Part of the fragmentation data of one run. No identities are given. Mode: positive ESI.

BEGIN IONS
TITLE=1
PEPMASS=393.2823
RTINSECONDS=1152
375.3984 10
370.8350 11
339.0845 13
323.2090 9
319.9594 14
309.1588 10
297.2795 13
295.1157 9
269.0808 47
268.1080 100
267.1932 21
265.1548 17
251.0313 12
242.9904 14
229.0672 19
225.1710 9
223.0550 9
198.9595 10
184.0846 9
183.0635 16
159.1216 14
131.1157 9
END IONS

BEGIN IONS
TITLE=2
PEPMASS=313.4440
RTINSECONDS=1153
300.8344 29
296.2718 43
295.3058 23
295.0339 71
294.3053 39
293.9603 36
271.1156 51
270.1465 28
257.1096 100
254.0529 41
252.0532 15
239.1601 73
238.7466 14
225.1024 33
222.1153 67
197.1153 32
179.1781 45
135.0529 15
133.1152 14
125.0220 41
109.0199 13
107.0755 28
END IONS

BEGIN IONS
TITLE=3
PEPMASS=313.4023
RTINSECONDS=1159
311.8652 17
309.7404 20
296.1150 16
285.1786 36
284.2501 31
283.8541 33
271.1281 18
269.1781 33
268.0530 27
250.9904 18
241.1584 100
239.0219 47
232.1474 28
201.1155 26
187.1146 16
148.8976 71
139.0844 45
137.1781 20
134.9592 15
125.1165 18
123.0448 19
117.1254 15
END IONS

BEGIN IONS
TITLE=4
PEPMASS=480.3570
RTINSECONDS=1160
477.4954 7
465.2429 12
464.9280 8
463.2760 26
462.2266 100
445.2280 7
445.0599 8
444.1979 45
427.2717 8
426.0490 8
420.4294 8
419.2097 9
399.2119 8
398.1720 26
397.1156 9
378.1740 8
335.0082 16
297.1237 8
253.0532 8
237.0844 8
217.0530 9
159.2046 9
END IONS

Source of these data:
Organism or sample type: Fungi
Mass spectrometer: amaZon X
Preparation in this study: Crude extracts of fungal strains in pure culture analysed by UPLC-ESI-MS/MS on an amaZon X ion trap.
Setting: root endosphere isolate
Method: UPLC-ESI-MS/MS, amaZon X
Material: crude extract of pure fungal culture
Project: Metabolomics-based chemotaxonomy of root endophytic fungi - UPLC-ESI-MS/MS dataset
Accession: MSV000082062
